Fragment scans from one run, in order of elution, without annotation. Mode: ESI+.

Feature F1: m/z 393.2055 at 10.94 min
393.210, int 100 / 391.197, int 10 / 226.948, int 10 / 158.964, int 8 /
391.104, int 6 / 267.150, int 5 / 345.235, int 5 / 349.173, int 5 /
197.194, int 4 / 190.104, int 4

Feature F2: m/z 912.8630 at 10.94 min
494.565, int 100 / 495.568, int 36 / 496.572, int 15 / 226.951, int 12 /
480.547, int 6 / 582.062, int 4 / 236.218, int 4 / 839.583, int 3 /
900.588, int 3 / 129.987, int 3 / 362.919, int 3

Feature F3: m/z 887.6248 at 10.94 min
455.312, int 100 / 226.953, int 34 / 456.316, int 27 / 430.911, int 23 /
522.598, int 16 / 457.318, int 14 / 494.563, int 14 / 265.956, int 11 /
864.371, int 11 / 523.597, int 10 / 885.635, int 9 / 454.487, int 8 /
495.565, int 8 / 455.504, int 8 / 529.299, int 7 / 371.153, int 7 /
515.907, int 7 / 420.883, int 7

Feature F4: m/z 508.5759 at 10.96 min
508.581, int 100 / 437.230, int 5 / 506.568, int 5 / 506.533, int 5 /
441.296, int 4 / 256.299, int 3 / 445.083, int 3 / 421.213, int 3 /
506.309, int 3 / 270.315, int 3 / 420.393, int 3 / 134.021, int 3 /
257.312, int 3 / 304.984, int 3 / 466.507, int 3 / 286.307, int 3 /
442.292, int 3 / 243.938, int 2

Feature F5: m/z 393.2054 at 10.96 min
393.209, int 100 / 226.951, int 11 / 158.964, int 7 / 189.082, int 5 /
49.986, int 5 / 323.947, int 4 / 332.743, int 4 / 328.188, int 4 /
124.108, int 3 / 288.946, int 3 / 391.202, int 3

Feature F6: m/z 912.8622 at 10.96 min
494.563, int 100 / 495.568, int 44 / 496.572, int 20 / 226.951, int 9 /
482.537, int 6 / 446.040, int 4 / 430.925, int 4 / 438.501, int 4 /
231.134, int 3 / 469.924, int 3 / 282.959, int 3 / 522.591, int 3 /
593.401, int 3

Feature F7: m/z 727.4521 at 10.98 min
727.456, int 100 / 226.954, int 37 / 252.874, int 22 / 525.827, int 17 /
657.357, int 17 / 685.423, int 12 / 725.414, int 12 / 205.134, int 12 /
517.834, int 12 / 592.813, int 11 / 219.951, int 11 / 468.166, int 11 /
723.498, int 10 / 205.160, int 10 / 184.888, int 10 / 415.186, int 10 /
456.840, int 10 / 670.919, int 10

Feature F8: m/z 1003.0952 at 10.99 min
522.594, int 100 / 523.601, int 58 / 226.950, int 26 / 524.609, int 15 /
524.832, int 10 / 525.608, int 10 / 494.571, int 9 / 134.831, int 6 /
476.266, int 6 / 838.831, int 6 / 301.178, int 6 / 362.895, int 6 /
437.170, int 6 / 839.842, int 6 / 439.816, int 6 / 731.809, int 6 /
208.210, int 5 / 216.921, int 5

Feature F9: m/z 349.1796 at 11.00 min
349.183, int 100 / 160.133, int 6 / 161.137, int 6 / 197.972, int 5 /
331.249, int 5 / 188.109, int 5 / 218.169, int 5 / 347.175, int 4 /
308.899, int 4 / 347.251, int 4 / 347.128, int 3

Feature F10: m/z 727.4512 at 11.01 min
727.461, int 100 / 226.949, int 15 / 320.868, int 13 / 252.878, int 11 /
592.812, int 10 / 428.240, int 9 / 299.206, int 9 / 293.181, int 8 /
455.307, int 8 / 687.444, int 7 / 724.537, int 7 / 505.853, int 7 /
584.389, int 7 / 524.823, int 7 / 567.728, int 6 / 686.451, int 6 /
113.066, int 6 / 540.417, int 6

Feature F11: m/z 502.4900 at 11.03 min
502.496, int 100 / 226.949, int 10 / 500.517, int 6 / 184.892, int 5 /
437.236, int 4 / 438.234, int 4 / 320.865, int 4 / 252.878, int 4 /
265.963, int 4 / 388.854, int 4 / 362.922, int 3 / 318.859, int 3 /
321.859, int 3 / 301.179, int 3 / 166.091, int 3 / 197.987, int 2 /
499.792, int 2 / 210.113, int 2

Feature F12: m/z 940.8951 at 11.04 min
522.594, int 100 / 523.596, int 50 / 226.954, int 39 / 524.607, int 19 /
509.581, int 17 / 460.776, int 15 / 430.912, int 14 / 494.562, int 13 /
522.787, int 12 / 158.963, int 11 / 270.976, int 10 / 508.580, int 10 /
702.858, int 9 / 906.837, int 8 / 455.310, int 8 / 770.839, int 8 /
352.226, int 7 / 498.914, int 7

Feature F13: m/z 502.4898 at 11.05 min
502.495, int 100 / 320.864, int 8 / 226.951, int 5 / 437.231, int 4 /
459.216, int 4 / 500.514, int 4 / 228.963, int 3 / 158.963, int 3 /
388.851, int 2 / 227.953, int 2 / 499.353, int 2 / 500.246, int 2 /
363.929, int 2 / 485.339, int 2 / 500.367, int 2 / 476.979, int 2 /
414.205, int 2 / 296.085, int 2

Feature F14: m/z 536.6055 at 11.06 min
536.611, int 100 / 265.961, int 24 / 282.283, int 23 / 533.397, int 20 /
226.954, int 19 / 534.833, int 13 / 468.347, int 11 / 458.987, int 11 /
265.996, int 11 / 533.326, int 11 / 459.943, int 10 / 131.074, int 10 /
422.792, int 10 / 261.134, int 9 / 264.127, int 9 / 266.960, int 9 /
451.226, int 9 / 482.507, int 9

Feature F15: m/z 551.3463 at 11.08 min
481.264, int 100 / 548.554, int 46 / 503.252, int 45 / 339.145, int 38 /
336.943, int 36 / 451.163, int 36 / 548.613, int 36 / 255.281, int 34 /
519.816, int 34 / 249.131, int 34 / 123.112, int 33 / 127.036, int 33 /
129.994, int 33 / 549.392, int 32 / 142.059, int 31 / 477.758, int 31 /
503.303, int 31 / 90.976, int 29

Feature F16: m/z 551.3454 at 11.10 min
482.265, int 100 / 549.146, int 100 / 282.311, int 84 / 548.612, int 81 /
549.374, int 80 / 549.618, int 77 / 526.991, int 75 / 481.266, int 73 /
280.311, int 70 / 247.199, int 68 / 341.285, int 68 / 364.208, int 65 /
477.277, int 63 / 508.538, int 61 / 464.500, int 58 / 468.954, int 58 /
95.085, int 56 / 226.939, int 56

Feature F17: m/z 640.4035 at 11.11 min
640.410, int 100 / 226.948, int 24 / 638.656, int 22 / 512.306, int 17 /
637.368, int 16 / 283.254, int 14 / 620.675, int 14 / 160.113, int 14 /
188.065, int 14 / 637.447, int 14 / 638.594, int 14 / 482.520, int 13 /
162.061, int 13 / 243.937, int 13 / 370.958, int 13 / 403.924, int 13 /
587.964, int 13 / 467.977, int 12

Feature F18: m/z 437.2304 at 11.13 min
437.236, int 100 / 184.894, int 13 / 252.881, int 12 / 301.175, int 11 /
320.865, int 10 / 130.990, int 9 / 434.250, int 8 / 373.073, int 7 /
406.228, int 7 / 215.259, int 7 / 435.297, int 7 / 310.833, int 6 /
227.188, int 6 / 424.205, int 6 / 351.121, int 6 / 398.761, int 6 /
435.225, int 6 / 201.163, int 5

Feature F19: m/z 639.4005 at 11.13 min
639.407, int 100 / 569.308, int 28 / 226.950, int 13 / 620.684, int 12 /
570.316, int 11 / 637.395, int 10 / 163.122, int 9 / 237.971, int 9 /
349.200, int 9 / 370.169, int 8 / 529.022, int 8 / 338.351, int 8 /
284.331, int 8 / 151.046, int 8 / 158.967, int 8 / 230.987, int 8 /
636.361, int 8 / 507.139, int 7

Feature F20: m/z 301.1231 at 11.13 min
184.889, int 100 / 185.893, int 82 / 299.134, int 67 / 255.180, int 57 /
244.121, int 53 / 298.346, int 53 / 165.013, int 51 / 265.183, int 49 /
188.978, int 48 / 231.089, int 45 / 232.975, int 45 / 243.111, int 45 /
252.878, int 43 / 299.188, int 43 / 299.218, int 42 / 299.309, int 42 /
283.171, int 36

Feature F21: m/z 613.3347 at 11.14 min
613.340, int 100 / 610.172, int 26 / 611.374, int 24 / 136.112, int 23 /
611.339, int 19 / 610.659, int 18 / 282.058, int 17 / 221.083, int 15 /
401.979, int 15 / 611.179, int 14 / 281.046, int 13 / 243.946, int 13 /
357.072, int 13 / 609.229, int 13 / 363.187, int 12 / 269.959, int 12 /
547.333, int 12 / 450.499, int 12

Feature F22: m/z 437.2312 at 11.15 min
184.889, int 100 / 301.171, int 53 / 252.880, int 51 / 435.291, int 43 /
434.200, int 33 / 371.200, int 30 / 301.216, int 30 / 320.863, int 30 /
233.018, int 29 / 242.285, int 26 / 273.176, int 26 / 358.216, int 26 /
435.228, int 26 / 372.163, int 24 / 381.198, int 24 / 172.911, int 23 /
371.158, int 23 / 388.846, int 23

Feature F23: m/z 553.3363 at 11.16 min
551.353, int 100 / 497.278, int 40 / 498.280, int 14 / 551.835, int 13 /
550.622, int 12 / 340.361, int 8 / 551.634, int 8 / 420.899, int 8 /
156.087, int 8 / 551.270, int 8 / 352.893, int 7 / 212.007, int 7 /
441.755, int 7 / 285.301, int 7 / 483.265, int 7 / 108.079, int 7 /
124.097, int 7 / 354.231, int 7

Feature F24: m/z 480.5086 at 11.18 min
480.513, int 100 / 256.263, int 9 / 441.298, int 9 / 228.231, int 8 /
442.305, int 5 / 257.265, int 5 / 478.502, int 3 / 298.311, int 3 /
209.047, int 3 / 188.062, int 2 / 413.267, int 2 / 478.320, int 2 /
472.655, int 2 / 330.076, int 2 / 171.065, int 2 / 466.496, int 2 /
229.239, int 2 / 433.312, int 2

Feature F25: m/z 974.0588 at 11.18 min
494.565, int 100 / 495.569, int 35 / 226.953, int 33 / 702.856, int 13 /
430.912, int 12 / 523.599, int 11 / 362.925, int 7 / 265.963, int 7 /
227.986, int 6 / 498.903, int 6 / 158.962, int 6 / 522.598, int 5 /
566.881, int 5 / 770.864, int 5 / 809.857, int 5 / 566.992, int 5 /
227.963, int 4 / 838.828, int 4

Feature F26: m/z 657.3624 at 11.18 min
657.370, int 100 / 655.359, int 22 / 456.837, int 21 / 184.892, int 18 /
655.421, int 15 / 492.558, int 14 / 140.064, int 12 / 498.929, int 12 /
566.883, int 12 / 453.884, int 11 / 654.925, int 11 / 299.163, int 11 /
320.852, int 11 / 612.504, int 11 / 297.288, int 10 / 123.112, int 10 /
185.137, int 10 / 520.478, int 10

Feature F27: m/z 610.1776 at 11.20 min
610.183, int 100 / 355.070, int 90 / 281.050, int 66 / 356.068, int 40 /
221.087, int 33 / 400.982, int 33 / 266.999, int 23 / 268.000, int 17 /
285.010, int 16 / 269.004, int 15 / 300.057, int 15 / 357.075, int 15 /
608.663, int 15 / 147.068, int 13 / 371.112, int 13 / 149.045, int 13 /
578.135, int 13 / 200.955, int 12

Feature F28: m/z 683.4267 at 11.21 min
683.432, int 100 / 226.952, int 26 / 341.015, int 12 / 429.095, int 12 /
362.925, int 10 / 613.340, int 9 / 546.346, int 9 / 680.484, int 9 /
268.981, int 9 / 679.431, int 9 / 456.322, int 8 / 587.974, int 8 /
610.408, int 8 / 205.086, int 8 / 266.991, int 8 / 297.158, int 8 /
148.069, int 7 / 247.102, int 7

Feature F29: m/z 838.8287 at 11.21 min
226.950, int 100 / 430.915, int 51 / 702.861, int 48 / 566.890, int 20 /
362.926, int 19 / 634.869, int 18 / 771.481, int 15 / 158.967, int 15 /
567.882, int 15 / 537.904, int 15 / 227.953, int 13 / 265.969, int 12 /
772.483, int 11 / 344.211, int 11 / 294.225, int 11 / 649.933, int 10 /
221.743, int 10 / 481.965, int 10

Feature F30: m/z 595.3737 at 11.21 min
595.382, int 100 / 226.954, int 20 / 525.288, int 11 / 362.922, int 11 /
526.291, int 10 / 252.878, int 9 / 111.086, int 8 / 593.378, int 8 /
241.132, int 8 / 355.059, int 8 / 593.867, int 8 / 529.201, int 8 /
347.780, int 7 / 197.994, int 7 / 202.090, int 7 / 281.946, int 7 /
325.062, int 7 / 347.172, int 7

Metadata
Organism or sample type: Cyanobacteria
Acquired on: maXis
Preparation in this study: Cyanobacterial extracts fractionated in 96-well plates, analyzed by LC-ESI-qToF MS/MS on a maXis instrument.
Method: LC-ESI-qToF MS/MS, maXis
Data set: Cyanobacteria
